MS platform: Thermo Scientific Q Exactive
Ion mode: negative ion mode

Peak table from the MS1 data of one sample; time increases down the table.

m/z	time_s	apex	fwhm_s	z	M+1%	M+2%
285.001	722	1.8e5	7	-	-	-
145.030	722	9.8e4	14	-	-	-
207.058	722	9.6e4	10	-	-	-
475.132	722	8.3e4	10	-	-	-
118.979	722	4.4e4	7	-	-	-
250.145	722	4.1e4	26	-	-	-
131.044	724	2.6e5	4	-	-	-
299.006	724	6.9e4	15	-	-	-
158.033	724	5.5e4	10	-	-	-
267.000	724	4.7e4	11	-	-	-
470.227	725	3.4e5	17	-	-	-
407.136	725	8.4e4	25	-	-	-
136.991	725	6.4e4	33	-	-	-
156.005	725	5.7e4	43	-	-	-
331.113	725	5.5e4	13	-	-	-
534.222	725	4.8e4	8	-	-	-
130.060	725	4.5e4	30	-	-	-
72.993	727	3.6e5	10	-	-	-
156.027	727	2.3e5	38	-	-	-
116.111	727	1.6e5	24	-	-	-
246.064	727	8.4e4	34	-	-	-
185.118	727	5.9e4	29	-	-	-
143.023	728	3.8e5	29	-	-	-
249.068	728	1.2e5	11	-	-	-
222.053	728	8.1e4	25	-	-	-
196.025	728	7.0e4	14	-	-	-
469.224	728	6.7e4	10	-	-	-
224.056	728	6.1e4	13	-	-	-
349.082	728	5.0e4	17	-	-	-
183.102	728	4.9e4	8	-	-	-
433.160	728	4.7e4	24	-	-	-
128.004	728	4.5e4	21	-	-	-
241.217	728	4.0e4	28	-	-	-
94.038	729	3.4e5	7	-	-	-
166.996	729	3.1e5	14	-	-	-
105.003	729	2.6e5	26	-	-	-
222.943	729	2.4e5	14	-	-	-
116.032	729	2.1e5	19	-	-	-
148.996	729	2.0e5	13	-	-	-
130.040	729	8.2e4	34	-	-	-
251.097	729	7.1e4	8	-	-	-
282.110	729	7.0e4	11	-	-	-
200.087	729	6.7e4	18	-	-	-
213.186	729	6.1e4	84	-	-	-
219.945	729	5.9e4	13	-	-	-
137.986	729	5.8e4	15	-	-	-
73.029	731	4.4e5	21	-	-	-
72.993	731	3.9e5	32	-	-	-
77.015	731	3.1e5	8	-	-	-
334.127	731	2.9e5	25	-	-	-
219.009	731	1.9e5	25	-	-	-
150.001	731	8.8e4	41	-	-	-
185.051	731	8.2e4	6	-	-	-
218.042	731	7.3e4	18	-	-	-
331.181	731	6.9e4	7	-	-	-
249.075	731	6.4e4	35	-	-	-
367.153	732	2.9e5	14	-	-	-
365.146	732	1.9e5	21	-	-	-
200.020	732	1.8e5	7	-	-	-
201.071	732	1.4e5	36	-	-	-
301.151	732	1.4e5	11	-	-	-
227.201	732	1.1e5	26	-	-	-
174.037	732	1.0e5	35	-	-	-
199.055	732	8.6e4	24	-	-	-
379.382	732	8.5e4	13	-	-	-
397.156	732	8.4e4	8	-	-	-
120.987	732	7.5e4	7	-	-	-
137.024	732	7.4e4	7	-	-	-
91.003	732	7.1e4	17	-	-	-
130.135	732	7.1e4	32	-	-	-
144.066	732	6.9e4	13	-	-	-
261.083	732	6.6e4	21	-	-	-
259.076	734	4.1e5	34	-	-	-
225.054	734	2.4e5	14	-	-	-
401.115	734	1.8e5	24	-	-	-
303.158	734	1.3e5	15	-	-	-
382.144	734	1.2e5	19	-	-	-
134.047	734	1.1e5	15	-	-	-
217.029	734	9.4e4	11	-	-	-
244.215	734	9.3e4	11	-	-	-
305.023	734	8.1e4	21	-	-	-
368.149	734	7.7e4	21	-	-	-
112.040	734	7.2e4	10	-	-	-
369.152	735	3.5e5	19	-	-	-
381.149	735	3.0e5	27	-	-	-
215.032	735	2.4e5	26	-	-	-
232.076	735	2.2e5	21	-	-	-
278.117	735	1.8e5	15	-	-	-
307.113	735	1.4e5	17	-	-	-
143.071	735	1.3e5	130	-	-	-
270.092	735	1.0e5	17	-	-	-
107.053	735	9.3e4	12	-	-	-
372.159	735	8.1e4	11	-	-	-
326.097	735	7.8e4	11	-	-	-
154.123	735	7.0e4	14	-	-	-
89.070	735	6.1e4	11	-	-	-
186.077	736	3.3e5	21	-	-	-
184.152	736	2.8e5	18	-	-	-
370.930	736	2.5e5	11	-	-	-
223.155	736	2.2e5	18	-	-	-
86.051	736	2.1e5	21	-	-	-
119.035	736	2.0e5	29	-	-	-
377.138	736	1.9e5	25	-	-	-
71.013	736	1.7e5	22	-	-	-
350.155	736	1.6e5	15	-	-	-
211.072	736	1.6e5	24	-	-	-
365.139	736	1.6e5	19	-	-	-
116.034	736	1.5e5	10	-	-	-
159.077	736	1.4e5	22	-	-	-
277.087	736	1.3e5	28	-	-	-
106.041	736	1.2e5	7	-	-	-
287.089	736	1.1e5	11	-	-	-
121.041	736	8.0e4	8	-	-	-
118.927	736	4.3e4	17	-	-	-
164.055	736	4.1e4	17	-	-	-
479.258	738	3.6e5	28	1	26	-
105.072	738	3.5e5	11	-	-	-
239.077	738	3.4e5	21	-	-	-
120.045	738	2.9e5	19	-	-	-
371.386	738	2.8e5	11	-	-	-
281.107	738	2.5e5	24	-	-	-
88.039	738	2.2e5	22	-	-	-
261.092	738	2.1e5	19	-	-	-
564.232	738	1.7e5	25	-	-	-
76.028	738	1.5e5	19	-	-	-
317.117	738	1.4e5	15	-	-	-
222.059	738	1.1e5	14	-	-	-
343.074	738	1.1e5	6	-	-	-
90.046	738	1.0e5	18	-	-	-
484.243	738	9.7e4	24	-	-	-
220.153	738	3.9e4	25	-	-	-
316.170	739	3.3e5	22	-	-	-
327.087	739	2.1e5	25	-	-	-
205.051	739	1.4e5	24	-	-	-
453.162	739	1.4e5	31	-	-	-
156.066	739	1.1e5	11	-	-	-
343.065	739	1.0e5	21	-	-	-
402.161	739	9.6e4	26	-	-	-
138.067	739	8.1e4	14	-	-	-
308.128	739	4.6e4	18	-	-	-
380.146	739	3.9e4	21	-	-	-
77.015	741	4.0e5	18	-	-	-
370.932	741	2.5e5	14	-	-	-
219.046	741	2.1e5	28	-	-	-
99.027	741	2.0e5	19	-	-	-
371.390	741	1.9e5	14	-	-	-
130.041	741	1.5e5	22	-	-	-
222.057	741	1.4e5	28	-	-	-
413.115	741	1.4e5	24	-	-	-
214.072	741	1.2e5	21	-	-	-
168.066	741	1.1e5	14	-	-	-
230.078	741	9.1e4	11	-	-	-
72.017	741	4.4e4	12	-	-	-
182.066	742	4.5e5	19	-	-	-
243.090	742	4.2e5	17	-	-	-
148.997	742	2.8e5	14	-	-	-
101.024	742	2.6e5	273	-	-	-
121.032	742	2.3e5	22	-	-	-
222.943	742	1.9e5	20	-	-	-
430.176	742	1.9e5	15	-	-	-
161.045	742	1.8e5	17	-	-	-
165.059	742	1.6e5	17	-	-	-
275.108	742	1.4e5	22	-	-	-
242.087	742	1.3e5	22	-	-	-
93.034	742	9.4e4	49	-	-	-
147.048	742	8.0e4	12	-	-	-
123.091	743	3.8e5	6	-	-	-
104.062	743	3.7e5	19	-	-	-
183.993	743	2.9e5	19	-	-	-
225.054	743	2.5e5	14	-	-	-
115.076	743	2.2e5	68	-	-	-
229.066	743	1.8e5	28	-	-	-
113.024	743	1.8e5	24	-	-	-
107.042	743	1.8e5	15	-	-	-
136.001	743	1.3e5	17	-	-	-
136.024	743	1.2e5	21	-	-	-
181.063	743	9.5e4	11	-	-	-
116.025	743	8.9e4	11	-	-	-
71.032	743	4.0e4	15	-	-	-
167.133	745	3.1e5	7	-	-	-
149.112	745	2.2e5	7	-	-	-
228.082	745	1.7e5	22	-	-	-
152.055	745	1.5e5	27	-	-	-
402.107	745	1.1e5	25	-	-	-
136.102	745	1.1e5	18	-	-	-
138.056	745	1.0e5	12	-	-	-
143.035	745	1.0e5	22	-	-	-
108.029	745	9.7e4	27	-	-	-
168.069	745	9.5e4	8	-	-	-
87.020	745	8.5e4	37	-	-	-
159.085	745	8.4e4	125	-	-	-
279.058	745	7.8e4	18	-	-	-
144.045	745	6.5e4	6	-	-	-
185.028	745	4.6e4	18	-	-	-
267.079	746	3.6e5	38	-	-	-
183.060	746	3.4e5	30	-	-	-
564.224	746	1.9e5	17	-	-	-
379.379	746	1.2e5	25	-	-	-
168.041	746	1.1e5	24	-	-	-
373.125	746	1.0e5	14	-	-	-
134.036	746	9.8e4	33	-	-	-
196.072	746	7.3e4	115	-	-	-
563.229	746	7.2e4	14	-	-	-
128.071	746	6.7e4	98	-	-	-
273.103	746	5.8e4	31	-	-	-
316.121	746	5.7e4	8	-	-	-
89.069	746	5.2e4	21	-	-	-
567.233	746	4.8e4	8	-	-	-
212.067	748	3.5e5	24	-	-	-
152.046	748	2.0e5	23	-	-	-
243.081	748	1.5e5	25	-	-	-
185.105	748	1.2e5	13	-	-	-
222.059	748	8.4e4	6	-	-	-
166.025	748	7.0e4	20	-	-	-
165.050	748	6.8e4	48	-	-	-
226.083	748	5.4e4	29	-	-	-
400.155	748	5.1e4	11	-	-	-
283.053	748	5.1e4	26	-	-	-
170.082	748	4.8e4	27	-	-	-
220.949	749	3.7e5	13	-	-	-
322.144	749	1.3e5	11	-	-	-
378.909	749	1.1e5	28	-	-	-
158.082	749	8.9e4	29	-	-	-
114.056	749	7.1e4	22	-	-	-
139.043	749	4.7e4	13	-	-	-
376.142	749	4.5e4	13	-	-	-
147.039	749	4.4e4	75	-	-	-
215.014	749	4.3e4	30	-	-	-
393.141	750	1.4e5	38	-	-	-
262.123	750	1.2e5	11	-	-	-
298.099	750	1.1e5	10	-	-	-
158.939	750	9.6e4	13	-	-	-
86.025	750	7.4e4	67	-	-	-
106.013	750	5.1e4	22	-	-	-
185.118	750	4.0e4	142	-	-	-
207.058	752	1.1e5	13	-	-	-
137.027	752	9.6e4	23	-	-	-
74.015	752	8.1e4	26	-	-	-
116.035	752	4.7e4	53	-	-	-
130.060	752	4.6e4	13	-	-	-
158.126	752	4.4e4	41	-	-	-
409.103	752	4.0e4	19	-	-	-
244.113	753	4.5e5	23	-	-	-
289.050	753	1.3e5	13	-	-	-
132.868	753	1.1e5	33	-	-	-
223.138	753	6.7e4	23	-	-	-
158.033	753	6.1e4	10	-	-	-
475.132	753	4.9e4	11	-	-	-
267.000	753	4.4e4	23	-	-	-
184.996	755	3.3e5	7	-	-	-
248.197	755	9.3e4	23	-	-	-
377.129	755	8.0e4	10	-	-	-
130.134	755	5.2e4	82	-	-	-
166.998	755	5.0e4	7	-	-	-
245.043	756	2.8e5	9	-	-	-
116.972	756	1.8e5	48	-	-	-
197.039	756	1.6e5	23	-	-	-
285.001	756	1.2e5	16	-	-	-
392.140	756	6.9e4	10	-	-	-
346.115	756	6.1e4	11	-	-	-
349.082	756	4.7e4	16	-	-	-
173.081	756	4.6e4	13	-	-	-
221.104	756	4.3e4	35	-	-	-
122.024	756	4.3e4	33	-	-	-
234.048	757	2.1e5	22	-	-	-
118.969	757	5.6e4	48	-	-	-
118.030	757	4.9e4	86	-	-	-
225.026	757	4.6e4	27	-	-	-
368.096	757	4.0e4	13	-	-	-
236.045	759	6.3e4	20	-	-	-
246.056	762	1.1e5	22	-	-	-
219.037	762	9.4e4	25	-	-	-
106.041	762	7.4e4	32	-	-	-
102.056	763	1.0e5	20	-	-	-
233.052	765	5.2e4	19	-	-	-
261.067	766	3.1e5	22	-	-	-
186.103	772	2.5e5	61	-	-	-
140.963	772	8.1e4	32	-	-	-
119.947	773	8.2e4	41	-	-	-
162.960	773	4.9e4	37	-	-	-
210.931	775	5.3e4	74	-	-	-
381.107	779	5.0e4	13	-	-	-
359.125	781	2.9e5	12	-	-	-
154.947	781	2.3e5	71	-	-	-
197.054	781	1.2e5	7	-	-	-
112.985	781	1.2e5	142	-	-	-
301.135	781	1.0e5	6	-	-	-
200.029	781	8.6e4	7	-	-	-
97.041	781	7.9e4	7	-	-	-
152.035	782	4.4e4	149	-	-	-
105.989	784	4.3e5	104	-	-	-
77.015	785	2.0e5	10	-	-	-
141.070	785	9.9e4	45	-	-	-
145.014	787	2.5e5	16	-	-	-
159.066	787	4.6e4	65	-	-	-
181.009	788	1.7e5	37	-	-	-
357.109	788	1.6e5	10	-	-	-
140.964	788	9.9e4	16	-	-	-
270.942	788	5.4e4	31	-	-	-
286.974	788	5.2e4	32	-	-	-
101.981	788	4.7e4	34	-	-	-
80.917	788	4.4e4	53	-	-	-
115.003	790	2.0e5	7	-	-	-
143.991	790	1.7e5	37	-	-	-
232.979	790	8.0e4	72	-	-	-
246.981	791	1.5e5	34	-	-	-
204.970	791	1.4e5	34	-	-	-
143.021	791	6.7e4	105	-	-	-
365.031	791	5.8e4	13	-	-	-
173.957	791	4.7e4	68	-	-	-
263.012	791	4.6e4	48	-	-	-
322.967	791	4.0e4	28	-	-	-
99.006	793	3.3e5	97	-	-	-
223.020	794	2.0e5	55	-	-	-
132.982	794	1.6e5	81	-	-	-
283.028	794	1.2e5	21	-	-	-
299.006	794	1.2e5	22	-	-	-
256.995	794	1.2e5	27	-	-	-
90.971	794	7.0e4	47	-	-	-
381.009	794	5.7e4	16	-	-	-
202.026	796	2.2e5	73	-	-	-
234.975	796	1.3e5	88	-	-	-
236.992	796	5.4e4	38	-	-	-
313.931	797	1.0e5	51	-	-	-
145.050	799	2.6e5	24	-	-	-
141.071	799	7.2e4	18	-	-	-
298.022	799	5.6e4	13	-	-	-
186.052	799	4.7e4	9	-	-	-
88.040	800	2.0e5	10	-	-	-
282.057	800	1.1e5	24	-	-	-
250.981	800	9.5e4	40	-	-	-
358.043	800	5.6e4	26	-	-	-
303.055	800	5.4e4	23	-	-	-
342.065	800	5.1e4	24	-	-	-
236.971	800	5.0e4	81	-	-	-
127.001	800	4.6e4	97	-	-	-
363.076	800	4.3e4	20	-	-	-
203.023	801	2.4e5	45	-	-	-
341.094	801	1.2e5	22	-	-	-
222.036	801	1.1e5	27	-	-	-
174.008	801	6.9e4	23	-	-	-
100.004	801	6.1e4	88	-	-	-
145.062	801	6.0e4	23	-	-	-
417.080	801	4.5e4	23	-	-	-
220.996	801	4.4e4	68	-	-	-
252.978	801	4.0e4	40	-	-	-
176.009	803	1.9e5	20	-	-	-
201.071	803	1.6e5	23	-	-	-
281.073	803	1.6e5	23	-	-	-
190.037	803	1.5e5	39	-	-	-
158.043	803	1.2e5	24	-	-	-
260.062	803	9.5e4	26	-	-	-
275.056	803	8.1e4	20	-	-	-
128.045	803	6.0e4	121	-	-	-
394.114	803	5.9e4	19	-	-	-
476.117	803	5.3e4	20	-	-	-
178.006	803	5.1e4	24	-	-	-
422.113	803	4.8e4	17	-	-	-
303.131	804	1.8e5	19	-	-	-
400.131	804	1.7e5	16	1	13	-
276.040	804	1.4e5	24	-	-	-
216.019	804	1.1e5	24	-	-	-
319.099	804	1.0e5	20	-	-	-
171.066	804	9.8e4	29	-	-	-
317.129	804	7.4e4	19	-	-	-
202.033	804	6.9e4	24	-	-	-
398.123	806	1.1e5	24	-	-	-
237.109	806	1.1e5	17	-	-	-
165.019	806	1.0e5	36	-	-	-
335.077	806	7.7e4	19	-	-	-
256.086	806	6.0e4	26	-	-	-
136.040	806	5.3e4	155	-	-	-
212.834	806	5.3e4	24	-	-	-
233.991	806	5.1e4	21	-	-	-
275.065	806	4.4e4	19	-	-	-
401.102	806	4.2e4	21	-	-	-
327.086	806	4.0e4	26	-	-	-
77.015	807	2.4e5	52	-	-	-
285.120	807	1.7e5	10	-	-	-
162.068	807	1.7e5	11	-	-	-
350.122	807	1.6e5	13	-	-	-
294.013	807	1.5e5	20	-	-	-
140.963	807	9.6e4	26	-	-	-
316.052	807	8.9e4	21	-	-	-
349.119	807	7.9e4	10	-	-	-
149.944	807	7.6e4	69	-	-	-
214.039	807	7.3e4	24	-	-	-
427.164	807	7.0e4	9	-	-	-
441.193	807	6.6e4	14	-	-	-
302.119	807	6.1e4	19	-	-	-
103.957	807	4.6e4	83	-	-	-
125.899	809	4.4e5	81	-	-	-
305.079	809	3.2e5	14	1	11	-
127.897	809	2.8e5	50	-	-	-
92.975	809	2.7e5	100	-	-	-
249.016	809	2.1e5	14	-	-	-
385.131	809	1.7e5	14	-	-	-
119.048	809	1.5e5	23	-	-	-
338.004	809	1.5e5	13	-	-	-
260.094	809	1.3e5	20	-	-	-
